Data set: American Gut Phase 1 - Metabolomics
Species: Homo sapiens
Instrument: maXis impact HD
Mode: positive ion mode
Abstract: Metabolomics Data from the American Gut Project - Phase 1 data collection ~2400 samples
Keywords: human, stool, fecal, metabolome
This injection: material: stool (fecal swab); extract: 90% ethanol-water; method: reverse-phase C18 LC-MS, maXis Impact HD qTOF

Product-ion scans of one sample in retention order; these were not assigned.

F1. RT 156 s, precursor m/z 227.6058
205.091 100
161.064 48
183.082 33
207.054 30
139.052 22
163.029 20
181.037 17
145.018 14
174.074 10
225.066 10
89.063 8
182.072 6
189.045 6
152.060 6

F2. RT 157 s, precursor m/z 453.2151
451.215 100
393.211 12
453.216 9

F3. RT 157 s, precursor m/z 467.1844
467.183 100
465.193 59
407.190 17
349.184 6
207.052 5
251.079 5
408.176 4
423.154 4
333.058 4
335.169 3
430.162 3
366.156 3
450.064 3
230.070 3

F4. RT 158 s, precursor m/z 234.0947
234.095 100
161.065 46
205.091 33
183.078 17
174.071 9
168.055 9
196.087 9
126.051 7
212.080 7
203.084 6
120.033 6
163.030 6
228.929 6
113.037 5

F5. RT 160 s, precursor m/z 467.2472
465.193 100
467.244 69
407.191 25
408.196 8
299.088 5
249.065 5
464.222 5
181.161 4
286.118 4
295.147 4
424.140 4
439.472 4
423.237 4
121.075 4

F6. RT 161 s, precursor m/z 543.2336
497.226 100
251.082 27
498.229 20
233.071 19
277.098 12
207.056 10
453.192 8
499.237 6
189.045 6
163.028 5
481.259 4
222.145 3
321.127 3
424.125 3

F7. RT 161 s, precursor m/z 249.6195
227.105 100
205.092 43
207.055 41
161.065 40
183.078 29
233.068 28
163.027 22
189.043 19
139.052 18
145.018 15
181.038 15
225.065 13
174.074 10
126.047 7

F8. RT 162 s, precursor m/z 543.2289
497.226 100
498.226 26
251.080 15
277.094 15
453.199 13
233.071 9
207.055 9
499.232 5
249.122 5
543.235 5
189.046 4
365.155 4
454.203 4
321.125 3

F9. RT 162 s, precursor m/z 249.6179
227.104 100
207.056 41
161.065 29
205.092 27
183.079 23
189.045 20
233.071 17
163.029 16
139.052 15
181.038 10
174.071 9
225.068 7
145.018 5
89.060 4

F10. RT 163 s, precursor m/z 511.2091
511.214 100
509.220 20
207.057 7
467.665 5
277.092 5
445.085 5
417.266 4
487.225 3
428.150 3
159.047 3
508.229 3
509.311 3
193.035 3
423.184 3

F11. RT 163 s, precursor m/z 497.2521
495.241 100
437.236 13
438.240 3

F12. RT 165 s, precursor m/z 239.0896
239.089 100
220.097 8
175.078 8
193.053 7
200.143 7
105.031 7
124.079 7
129.102 6
164.064 6
178.124 6
189.050 6
107.068 5
133.087 4
138.131 4

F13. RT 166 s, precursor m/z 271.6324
249.117 100
251.082 64
207.055 41
227.105 33
233.072 30
189.043 25
183.078 25
161.064 25
163.028 23
145.017 15
196.085 15
205.091 13
218.098 13
174.074 11

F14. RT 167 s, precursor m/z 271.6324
249.119 100
251.080 55
207.054 47
233.070 42
227.104 34
163.029 26
161.065 25
196.085 22
145.019 21
205.091 21
189.045 20
183.076 18
181.038 11
139.052 11

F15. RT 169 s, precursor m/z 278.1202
278.121 100
161.065 21
227.106 20
168.054 11
205.095 10
183.081 9
204.076 9
203.078 9
251.088 8
225.087 7
139.050 7
218.092 7
174.072 7
89.060 6

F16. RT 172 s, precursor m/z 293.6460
271.130 100
251.080 44
207.056 37
277.097 35
233.070 31
161.064 27
163.029 22
183.081 19
218.099 17
145.019 16
196.087 16
189.044 16
249.121 15
240.110 15

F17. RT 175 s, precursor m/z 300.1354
300.136 100
183.078 21
245.114 21
155.042 17
159.052 14
239.182 14
290.109 14
139.056 14
132.043 12
161.063 12
207.059 12
208.057 12
259.174 12
249.037 11

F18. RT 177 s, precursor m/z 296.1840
89.060 100
133.087 84
177.112 27
102.068 22
155.100 19
80.055 17
124.081 15
221.139 11
111.073 10
87.043 8
90.065 8
146.094 8
199.125 6
168.110 5

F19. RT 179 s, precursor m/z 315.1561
315.157 100
293.141 15
207.054 6
89.059 6
251.079 6
277.095 5
133.087 5
233.070 5
196.087 4
163.031 3
232.133 2
183.075 2
249.117 2
181.039 2

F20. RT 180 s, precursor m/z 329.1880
89.059 100
133.087 80
166.091 58
144.078 48
188.103 25
177.113 25
90.063 22
210.117 15
221.137 14
178.115 9
124.083 9
283.177 9
329.184 7
134.089 5

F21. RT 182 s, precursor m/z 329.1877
89.060 100
133.086 58
144.078 49
177.112 33
166.090 27
188.101 20
221.138 18
283.174 7
134.090 7
175.093 6
80.054 5
122.067 5
265.170 4
90.065 4

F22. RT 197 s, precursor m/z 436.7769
133.087 100
89.060 79
177.113 68
221.139 35
199.126 30
428.264 16
155.101 16
243.152 14
124.081 11
265.167 10
435.217 8
428.768 7
166.091 7
134.089 7

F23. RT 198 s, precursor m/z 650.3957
650.390 100
87.043 41
89.059 28
633.366 23
133.088 17
263.154 6
631.997 6
123.082 6
265.190 6
571.359 5
177.114 5
276.041 5
500.961 5
604.834 5

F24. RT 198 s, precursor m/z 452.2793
450.245 100
450.746 49
133.087 18
103.040 16
89.060 12
210.117 7
443.771 7
435.250 5
131.069 5
287.176 4
207.124 4
276.159 4
147.065 4
237.134 4

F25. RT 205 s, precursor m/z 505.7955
89.059 100
133.086 100
177.112 76
221.139 37
199.127 23
80.054 19
155.103 15
166.090 14
243.152 14
87.047 14
188.104 13
265.166 13
232.129 10
210.117 9

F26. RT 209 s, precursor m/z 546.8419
89.060 100
133.085 81
177.112 47
221.140 36
545.287 23
199.127 18
124.082 18
546.847 14
243.152 14
265.165 13
87.043 12
538.325 12
188.103 11
155.101 11

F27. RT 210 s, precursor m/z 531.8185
89.061 100
133.086 74
103.039 63
177.110 49
243.153 33
221.143 28
131.068 24
235.115 22
415.262 17
317.697 15
175.100 15
208.135 15
524.833 15
213.120 14

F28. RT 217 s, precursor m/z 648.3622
645.882 100
646.386 92
648.364 90
133.087 66
637.372 46
637.874 42
89.060 39
177.111 31
232.132 19
645.356 19
144.078 18
166.088 17
276.156 13
221.136 12

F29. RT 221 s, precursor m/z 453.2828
133.086 100
177.114 92
89.062 82
144.079 43
102.069 34
221.140 27
215.129 22
124.083 21
146.097 17
166.093 16
405.218 16
265.163 16
199.124 15
80.055 13

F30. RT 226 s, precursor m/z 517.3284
177.113 100
133.087 90
89.060 85
215.129 66
221.138 31
199.124 30
102.068 27
243.153 23
87.046 20
144.076 18
155.099 17
188.102 17
265.166 16
497.289 16

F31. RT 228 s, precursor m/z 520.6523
89.060 100
133.085 87
177.113 60
221.139 36
124.081 32
243.151 20
155.098 15
102.068 14
164.104 12
134.092 11
199.126 11
142.091 9
80.056 9
168.109 7

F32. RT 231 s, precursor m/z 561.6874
133.085 100
89.061 72
177.113 66
221.138 32
215.125 23
80.055 20
124.083 17
155.098 17
210.119 15
166.095 14
87.044 14
175.099 12
559.307 11
232.130 10

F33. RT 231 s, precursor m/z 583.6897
133.085 100
89.060 100
215.129 73
177.114 39
221.142 27
265.165 20
102.067 18
576.366 16
309.190 14
87.045 14
124.084 13
578.016 13
146.098 13
276.159 12

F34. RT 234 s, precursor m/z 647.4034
215.128 100
647.409 26
259.153 22
303.181 19
89.061 15
629.384 12
611.366 10
216.131 9
197.119 9
133.087 8
241.142 6
630.367 5
97.103 4
347.201 4

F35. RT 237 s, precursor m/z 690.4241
215.129 100
690.425 95
133.086 27
303.177 23
259.156 17
573.367 14
393.225 11
347.205 10
241.144 10
673.381 9
655.390 8
197.124 8
217.134 7
378.235 7

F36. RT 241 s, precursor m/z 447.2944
447.293 100
428.320 13
271.209 9
239.132 5
247.163 5
301.173 5
428.251 5
194.059 4
211.146 4
430.329 4
183.120 4
401.213 4
445.243 4
199.150 3

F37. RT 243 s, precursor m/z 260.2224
260.225 100
214.219 17
190.127 10
231.025 9
147.116 9
160.075 9
215.230 8
84.081 8
215.182 7
222.118 7
216.090 6
228.089 6
231.119 6
88.123 5

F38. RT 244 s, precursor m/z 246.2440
246.245 100
124.089 18
212.059 9
220.262 9
241.103 7
207.116 6
213.092 6
203.864 6
207.091 4

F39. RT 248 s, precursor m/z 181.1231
181.124 100
163.113 19
135.116 18
139.075 8
113.962 8
125.066 8
145.106 8
125.963 7
179.143 7
137.129 7
163.075 6

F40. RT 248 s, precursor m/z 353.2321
353.229 100
255.110 7
145.103 7
351.118 6
333.152 5
203.082 5
107.085 5
285.946 5
169.081 5
185.027 5
311.181 5
213.166 4
161.138 4
225.163 4

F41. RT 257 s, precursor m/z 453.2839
453.282 100
357.282 12
451.260 9
393.261 7
133.084 5
335.262 5
135.080 4
221.167 4
370.236 4
377.282 4
341.153 4
113.120 3
191.113 3
376.259 3

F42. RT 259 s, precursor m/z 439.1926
439.190 100
437.174 34
379.178 15
319.151 11
183.109 10
339.278 10
133.106 9
219.166 9
401.292 9
131.087 9
302.905 9
345.682 8
225.158 8
275.124 8

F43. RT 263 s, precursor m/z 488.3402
488.338 100
428.318 48
271.205 19
470.332 16
410.304 13
429.316 12
161.134 9
485.225 8
189.129 7
120.090 7
421.164 6
412.329 6
411.295 6
430.338 6

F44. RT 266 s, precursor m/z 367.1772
367.172 100
225.190 20
119.086 18
348.169 15
255.079 14
85.106 13
245.108 12
308.159 12
179.026 12
123.078 11
109.044 11
139.074 11
151.073 11
336.129 10

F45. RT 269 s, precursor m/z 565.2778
233.156 100
563.347 80
119.084 76
183.139 73
485.322 69
133.083 68
175.150 68
265.166 66
187.149 62
159.117 60
205.164 59
323.991 58
469.323 48
205.131 47

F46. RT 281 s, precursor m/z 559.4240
541.396 100
117.091 94
175.131 67
559.427 42
233.178 42
291.221 26
542.400 23
251.187 19
89.061 14
133.087 14
221.158 13
177.059 11
180.102 11
443.278 11

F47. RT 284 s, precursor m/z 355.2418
202.201 100
244.081 97
298.197 97
123.119 87
133.102 87
183.073 87
185.019 87
353.197 87
98.987 82
125.131 82
205.121 82
237.153 79
352.400 79
197.018 77

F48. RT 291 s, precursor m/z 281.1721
281.175 100
263.162 23
265.174 10
109.099 10
266.077 8
95.087 7
239.088 6
219.169 6
120.084 6
141.094 5
230.054 5
107.088 5
195.131 5
235.125 4

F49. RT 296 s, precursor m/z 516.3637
171.138 100
514.359 24
497.332 20
172.142 11
498.337 6
89.061 5
133.086 4

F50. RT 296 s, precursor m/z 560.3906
171.138 100
558.385 35
541.359 16
172.142 11
89.059 5
542.362 5
133.086 4

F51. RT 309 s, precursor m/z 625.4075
622.029 100
411.251 99
623.031 25
412.254 21
540.005 12
477.990 5
245.938 5
413.257 5
393.971 4
246.921 3
237.147 3
267.942 3
475.992 3

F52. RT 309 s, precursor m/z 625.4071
622.030 100
411.251 37
623.033 30
540.006 10
412.253 10
245.937 7
393.972 5
247.931 4
413.978 4
558.016 3
455.990 3

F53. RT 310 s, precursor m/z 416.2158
119.086 100
135.080 15
120.089 14
391.143 5
107.087 4
281.142 4
133.063 3
221.154 3

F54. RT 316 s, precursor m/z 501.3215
501.317 100
187.150 13
455.313 11
185.132 11
498.238 11
405.169 8
115.054 8
118.071 8
199.149 8
307.192 7
303.231 7
325.205 7
427.233 7
251.148 7

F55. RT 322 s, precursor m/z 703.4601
373.274 100
355.264 78
357.279 43
374.277 35
356.263 35
337.254 27
338.259 15
161.133 11
405.162 10
133.089 9
229.200 8
227.180 8
221.155 7
358.278 7

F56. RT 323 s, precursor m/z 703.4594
373.272 100
355.263 98
357.279 51
337.251 43
356.268 25
374.278 19
281.191 10
161.130 9
119.084 9
199.151 8
358.292 8
211.150 7
285.219 7
229.159 7

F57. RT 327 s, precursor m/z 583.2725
583.278 100
581.292 40
523.251 36
463.228 33
201.166 20
464.242 17
403.218 17
524.260 14
262.187 9
145.096 8
341.214 8
119.087 8
174.139 8
521.275 7

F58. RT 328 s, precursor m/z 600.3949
171.136 100
87.047 62
600.386 57
597.291 26
172.140 16
117.091 14
189.171 14
123.116 12
335.237 12
77.040 11
598.327 11
537.324 11
559.322 11
101.058 10

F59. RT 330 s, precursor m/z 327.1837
83.087 100
325.215 98
185.027 97
325.162 81
121.067 77
131.086 77
177.017 75
131.043 67
144.977 67
95.020 63
144.073 58
109.100 56
149.133 54
246.980 54

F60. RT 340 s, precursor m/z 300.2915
282.280 100
283.287 32
252.270 10
264.264 10
83.086 10
108.090 6
149.137 6
262.255 5
217.098 5
300.290 5
253.273 5
195.066 4
265.273 4
157.100 4

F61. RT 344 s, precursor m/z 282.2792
282.277 100
252.272 11
253.272 10
186.184 8
200.177 8
246.987 7
147.081 6
117.068 6
252.110 6
133.087 5
228.977 5
83.085 5
97.101 5
207.118 5

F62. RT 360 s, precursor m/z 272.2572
272.257 100
230.249 100
231.251 21
212.238 18
254.243 14
113.096 7
129.093 6
201.165 6
241.169 5
104.073 5
185.023 5
81.075 5
115.076 5
87.045 4

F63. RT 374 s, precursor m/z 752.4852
752.486 100
749.453 6
227.201 6
359.297 6
228.207 5
749.951 5
89.060 5
133.087 4
177.112 3
750.452 3
551.308 3
221.140 2
229.207 2
748.528 2

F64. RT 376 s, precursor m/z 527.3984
227.201 100
509.369 15
228.205 15
527.399 5
510.371 5
133.086 4
89.060 3

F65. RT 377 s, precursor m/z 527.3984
227.201 100
509.369 16
228.204 15
527.398 5
510.372 5
133.086 4
89.060 3

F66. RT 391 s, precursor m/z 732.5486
732.553 100
133.086 92
89.061 54
173.137 46
177.112 37
677.353 35
730.493 30
729.489 28
117.071 21
655.364 20
729.979 20
355.259 19
87.045 18
633.444 18

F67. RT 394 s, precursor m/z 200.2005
200.203 100
139.091 10
105.048 9
83.089 8
157.122 6
84.082 5
163.144 4

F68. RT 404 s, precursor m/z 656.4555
656.459 100
227.202 72
133.087 28
87.044 27
228.205 21
653.372 15
653.414 10
221.139 8
89.063 8
654.408 8
199.120 7
243.153 7
417.297 7
175.100 7

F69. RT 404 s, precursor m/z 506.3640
255.233 100
256.233 11
89.062 9
500.328 9
177.117 7
85.101 7
211.210 6
117.094 5
171.139 5
221.141 5
193.131 4
412.327 4
109.102 4
83.089 4

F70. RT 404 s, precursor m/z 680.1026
678.447 100
133.085 91
89.060 62
619.340 59
227.199 56
177.110 53
678.113 48
559.318 47
221.141 46
85.103 42
676.789 41
87.043 37
144.079 33
117.092 31

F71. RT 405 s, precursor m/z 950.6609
255.233 100
950.663 70
256.237 16
133.087 14
89.059 14
177.112 7
283.259 5
833.473 3
947.626 3
147.115 3

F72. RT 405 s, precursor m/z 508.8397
255.232 100
256.238 20
507.298 15
133.087 10
500.833 6
508.837 6
232.130 5
211.207 5
337.225 4
449.286 4
506.271 4
131.070 4
227.201 4
130.108 4

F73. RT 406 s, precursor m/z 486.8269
255.231 100
256.236 34
89.060 16
485.305 13
211.206 10
478.302 8
133.085 8
257.236 7
478.809 5
177.163 5
352.293 5
166.093 5
188.103 5
475.840 5

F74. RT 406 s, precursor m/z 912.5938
912.596 100
909.441 17
255.232 12
256.235 10
908.644 8
910.457 7
257.239 6
133.086 5
909.644 4
909.571 3
849.423 3
89.059 3
789.435 3
489.303 3

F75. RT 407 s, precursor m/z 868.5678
868.570 100
255.235 8
256.237 7
864.619 5
639.364 4
865.615 3
257.234 2
866.560 2
89.060 2
847.576 2
865.530 2
866.504 1
867.046 1
215.187 1

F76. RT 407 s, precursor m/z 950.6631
255.232 100
950.664 36
256.235 14
133.088 9
283.261 8
89.061 5
177.116 5
948.543 3

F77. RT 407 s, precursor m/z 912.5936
912.596 100
255.233 26
909.451 20
256.234 14
910.445 11
908.643 7
909.643 6
89.060 5
257.233 5
133.091 3
910.612 3
789.413 3
669.370 3
793.448 3

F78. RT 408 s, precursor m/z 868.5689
868.568 100
255.230 10
864.609 7
256.236 7
133.087 6
865.611 4
639.357 2
866.546 2
257.234 2
865.535 2
864.487 2
89.062 2
177.112 1
131.069 1

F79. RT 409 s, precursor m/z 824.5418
824.542 100
255.234 8
256.237 7
820.594 6
257.238 3
133.088 2
821.592 2
595.325 2
89.060 2

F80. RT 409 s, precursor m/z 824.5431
824.544 100
255.231 7
256.237 6
820.590 4
821.594 3
257.236 3
133.085 2
821.511 2
595.336 2
822.529 2

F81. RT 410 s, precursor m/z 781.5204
779.514 100
781.521 10

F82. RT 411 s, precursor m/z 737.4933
735.487 100
737.494 11

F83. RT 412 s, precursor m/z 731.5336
255.232 100
256.236 17
731.534 17
713.502 6
133.087 6
89.060 6

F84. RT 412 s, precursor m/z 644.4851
255.232 100
642.479 37
256.236 18
625.453 11
133.086 5
89.060 4
626.455 3

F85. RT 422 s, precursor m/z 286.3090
286.312 100
220.935 11
136.104 8
199.132 8
191.177 7
85.101 7
214.254 6
284.296 6
270.083 5
279.904 5
284.332 5
192.926 4
198.097 4

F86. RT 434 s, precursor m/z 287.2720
287.270 100
83.085 50
115.077 47
285.338 31
231.104 27
85.101 25

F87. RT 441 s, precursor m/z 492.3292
283.264 100
284.265 20
133.088 10
89.061 9
239.237 8
240.239 6
285.271 6
171.137 6
177.115 6
109.100 5
243.147 5
329.235 5
490.278 5
124.083 4

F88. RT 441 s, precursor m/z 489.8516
283.265 100
284.266 17
177.115 10
171.142 9
221.138 7
151.149 7
89.061 6
133.089 6
237.223 6
329.238 5
488.333 5
162.020 5
371.287 5
124.080 5

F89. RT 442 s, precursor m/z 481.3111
283.265 100
481.307 64
284.267 16
177.110 15
479.342 14
133.086 13
89.060 12
239.239 8
87.043 5
283.228 4
470.820 3

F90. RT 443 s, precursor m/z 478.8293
283.263 100
284.264 16
89.060 12
177.115 10
133.088 8
210.116 8
199.167 8
239.238 5
329.243 5
87.050 5
357.291 4
333.133 4
166.091 4
222.130 4

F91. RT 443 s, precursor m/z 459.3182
283.263 100
89.059 24
133.085 14
177.112 14
284.267 13
457.341 13
240.234 6
210.128 5
80.057 5
456.793 5
221.140 4
178.118 4
371.226 4
445.750 4
